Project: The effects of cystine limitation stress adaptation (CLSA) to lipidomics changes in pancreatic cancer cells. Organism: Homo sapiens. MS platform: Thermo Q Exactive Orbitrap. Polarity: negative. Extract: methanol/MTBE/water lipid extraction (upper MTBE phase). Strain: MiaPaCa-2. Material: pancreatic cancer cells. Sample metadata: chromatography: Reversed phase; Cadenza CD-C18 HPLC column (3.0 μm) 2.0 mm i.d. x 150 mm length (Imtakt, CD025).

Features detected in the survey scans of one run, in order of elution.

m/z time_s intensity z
387.0267 720 9.5e4 -
454.1934 720 9.3e4 -
437.0238 720 9.2e4 -
472.8826 720 8.6e4 -
378.9187 720 7.9e4 -
487.2185 720 7.6e4 -
311.2230 720 6.3e4 -
323.1351 720 6.3e4 -
317.0880 720 5.9e4 -
464.2227 720 5.8e4 -
233.0670 720 5.6e4 -
415.1613 721 8.1e4 -
535.2757 721 5.6e4 -
527.3954 724 1.2e5 -
371.0965 724 5.7e4 -
241.1814 724 5.4e4 -
247.0012 724 4.9e4 -
480.2082 724 4.8e4 -
451.0390 726 6.3e4 -
227.0543 726 5.1e4 -
377.2736 729 1.4e5 -
467.3747 729 1.3e5 -
459.1492 729 7.5e4 -
349.0132 729 5.7e4 -
473.1653 729 5.6e4 -
531.2072 732 5.3e4 -
156.9817 732 5.2e4 -
358.9951 734 6.3e4 -
402.0069 734 5.2e4 -
355.2857 736 1.6e5 -
392.1560 736 8.8e4 -
419.0328 736 6.5e4 -
551.2341 736 5.8e4 -
517.1907 736 5.5e4 -
433.0487 736 5.4e4 -
417.1394 736 5.3e4 -
393.1408 736 5.1e4 -
501.1966 736 5.1e4 -
339.0087 736 4.9e4 -
301.2386 738 5.5e4 -
669.4606 741 1.2e5 -
230.0286 741 5.9e4 -
365.0248 741 5.3e4 -
321.0180 741 5.2e4 -
149.0253 742 7.8e4 -
406.1360 742 4.8e4 -
327.1085 742 4.7e4 -
901.5502 745 1.2e5 -
429.1386 745 9.0e4 -
289.0117 745 5.9e4 -
465.0182 745 5.6e4 -
380.1562 745 5.1e4 -
601.2803 747 1.0e5 -
150.0027 747 8.9e4 -
285.1708 747 5.2e4 -
533.2919 749 3.2e5 1
491.2499 749 5.8e4 -
307.0025 749 5.1e4 -
299.2594 749 5.0e4 -
478.8735 749 4.8e4 -
419.2291 751 5.7e4 -
168.9901 751 5.4e4 -
470.1885 751 5.3e4 -
144.9244 753 3.1e5 -
359.2959 753 2.3e5 -
462.3262 753 1.1e5 -
405.3017 753 9.7e4 -
415.1230 753 5.6e4 -
255.1604 753 5.3e4 -
165.0565 753 4.8e4 -
580.3997 755 2.8e5 1
389.2702 755 2.4e5 1
156.9818 755 5.9e4 -
212.9798 755 5.3e4 -
365.1461 755 4.7e4 -
729.1813 758 1.1e5 -
357.1188 758 7.9e4 -
607.2977 758 6.5e4 -
311.2230 758 6.3e4 -
306.1279 758 5.8e4 -
457.1704 758 5.2e4 -
834.5539 759 1.2e5 1
487.1806 759 8.8e4 -
341.1245 759 5.1e4 -
191.0144 762 7.7e4 -
297.9592 762 6.6e4 -
461.1660 762 5.9e4 -
271.0011 762 5.5e4 -
494.2248 762 5.1e4 -
295.2644 763 2.4e5 -
341.2701 763 1.5e5 -
422.1670 763 5.9e4 -
351.1664 763 5.6e4 -
227.0545 763 5.4e4 -
174.0860 763 5.2e4 -
162.0205 763 5.2e4 -
589.2508 763 4.9e4 -
747.4845 763 4.8e4 -
257.1760 766 6.1e4 -
443.1926 766 5.3e4 -
